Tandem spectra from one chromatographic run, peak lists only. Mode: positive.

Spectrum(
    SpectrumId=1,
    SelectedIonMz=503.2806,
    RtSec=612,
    MZ=[222.9850, 335.2215, 336.9805, 399.2407, 437.2261, 457.2723, 459.7141, 501.3445, 501.3802, 503.2832],
    i=[5, 6, 7, 4, 4, 15, 5, 11, 6, 100]
)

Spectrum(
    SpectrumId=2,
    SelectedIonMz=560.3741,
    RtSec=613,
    MZ=[87.0427, 158.9665, 310.2998, 422.9800, 490.4640, 515.3125, 519.2541, 520.2609, 521.2682, 558.3555],
    i=[80, 69, 69, 54, 54, 95, 63, 82, 89, 100]
)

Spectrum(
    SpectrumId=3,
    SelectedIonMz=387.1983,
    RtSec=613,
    MZ=[90.9751, 147.1102, 184.8943, 303.1280, 318.1270, 321.2426, 341.1984, 385.2528, 385.2892, 387.1996],
    i=[4, 4, 5, 4, 4, 4, 13, 46, 23, 100]
)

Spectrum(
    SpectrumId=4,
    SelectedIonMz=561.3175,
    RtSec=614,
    MZ=[172.1148, 226.9494, 479.3252, 515.3116, 519.2588, 521.2675, 558.4771, 559.3796, 559.5170, 561.3236],
    i=[3, 4, 8, 9, 4, 8, 3, 73, 33, 100]
)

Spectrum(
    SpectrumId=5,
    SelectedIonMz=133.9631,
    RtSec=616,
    MZ=[105.9491, 123.9631, 124.9674],
    i=[4, 100, 5]
)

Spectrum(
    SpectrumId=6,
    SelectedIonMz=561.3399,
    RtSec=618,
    MZ=[226.9491, 422.3380, 457.2788, 515.3151, 516.3145, 519.2582, 521.2520, 559.3194, 559.3793, 559.5181],
    i=[9, 6, 7, 12, 7, 30, 8, 9, 100, 62]
)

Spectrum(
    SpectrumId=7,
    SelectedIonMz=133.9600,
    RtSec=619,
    MZ=[105.9498, 117.0536, 122.9702, 123.9625, 133.9572],
    i=[3, 3, 5, 100, 49]
)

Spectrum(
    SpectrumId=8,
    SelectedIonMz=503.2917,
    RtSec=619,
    MZ=[87.0421, 116.1121, 216.9205, 412.9958, 438.2074, 447.2458, 458.2653, 500.2546, 501.3227, 501.3749],
    i=[38, 23, 21, 22, 25, 32, 21, 22, 51, 100]
)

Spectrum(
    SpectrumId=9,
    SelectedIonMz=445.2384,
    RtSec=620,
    MZ=[242.9292, 284.9509, 328.7361, 341.1903, 365.2785, 399.2267, 443.2292, 443.2743, 443.3071, 445.2379],
    i=[5, 6, 5, 8, 5, 12, 6, 8, 22, 100]
)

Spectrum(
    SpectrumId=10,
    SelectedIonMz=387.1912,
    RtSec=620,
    MZ=[96.0871, 148.9767, 191.9028, 201.0472, 273.0586, 274.9696, 327.8182, 341.1936, 371.2249, 385.2569],
    i=[12, 12, 12, 10, 9, 9, 15, 56, 10, 100]
)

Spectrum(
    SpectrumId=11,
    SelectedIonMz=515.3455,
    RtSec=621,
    MZ=[99.0773, 156.9472, 273.9257, 275.1332, 320.8583, 328.2078, 406.3544, 436.9646, 512.5092, 513.3883],
    i=[69, 74, 67, 69, 74, 62, 100, 82, 74, 74]
)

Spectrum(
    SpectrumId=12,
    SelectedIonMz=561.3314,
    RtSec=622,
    MZ=[81.0689, 153.0578, 311.3094, 495.2897, 515.3150, 519.2599, 558.4432, 559.3828, 559.5128, 561.3246],
    i=[6, 7, 5, 7, 8, 6, 5, 69, 36, 100]
)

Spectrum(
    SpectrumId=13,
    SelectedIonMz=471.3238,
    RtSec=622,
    MZ=[89.0616, 119.0820, 182.7762, 242.2974, 343.2217, 348.8501, 468.4096, 469.3036, 469.3976, 471.3297],
    i=[6, 5, 5, 5, 5, 6, 9, 5, 7, 100]
)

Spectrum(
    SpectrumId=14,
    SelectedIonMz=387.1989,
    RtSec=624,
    MZ=[189.0463, 209.9642, 241.1016, 247.0897, 253.1476, 337.1657, 341.1895, 342.1945, 385.2575, 387.1965],
    i=[5, 6, 4, 4, 5, 3, 12, 12, 25, 100]
)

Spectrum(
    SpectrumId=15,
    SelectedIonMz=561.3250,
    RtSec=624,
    MZ=[183.0628, 282.2760, 479.3286, 515.3295, 519.2796, 521.2583, 559.3813, 559.4536, 559.5189, 561.3271],
    i=[7, 7, 12, 10, 7, 9, 85, 7, 53, 100]
)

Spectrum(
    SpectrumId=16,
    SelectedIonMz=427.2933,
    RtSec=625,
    MZ=[162.9975, 190.9668, 226.9529, 239.1442, 253.1481, 256.9550, 261.2466, 373.7487, 425.2765, 425.4127],
    i=[95, 58, 68, 68, 70, 80, 58, 100, 93, 65]
)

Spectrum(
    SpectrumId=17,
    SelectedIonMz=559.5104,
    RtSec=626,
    MZ=[87.0431, 166.0905, 330.8405, 457.2755, 515.3176, 519.2709, 521.2599, 556.3622, 557.3725, 559.5161],
    i=[7, 4, 7, 7, 5, 11, 4, 7, 7, 100]
)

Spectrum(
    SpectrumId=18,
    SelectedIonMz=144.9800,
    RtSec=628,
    MZ=[121.9647, 131.9602, 144.9807],
    i=[100, 29, 30]
)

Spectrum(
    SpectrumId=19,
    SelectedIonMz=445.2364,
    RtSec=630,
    MZ=[207.1377, 254.9717, 341.1989, 371.2204, 399.2254, 427.2956, 442.2885, 443.1635, 443.3232, 445.2367],
    i=[4, 4, 4, 5, 13, 5, 4, 5, 26, 100]
)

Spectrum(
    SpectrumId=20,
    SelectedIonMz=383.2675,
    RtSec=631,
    MZ=[90.9744, 117.9775, 145.0398, 211.0553, 213.1101, 315.1995, 338.3714, 381.2239, 381.2572, 381.3231],
    i=[57, 43, 43, 59, 100, 70, 65, 46, 89, 70]
)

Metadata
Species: Homo sapiens
Instrument: maXis impact HD
This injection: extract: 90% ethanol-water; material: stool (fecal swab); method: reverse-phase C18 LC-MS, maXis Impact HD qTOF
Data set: American Gut Phase 1 - Metabolomics
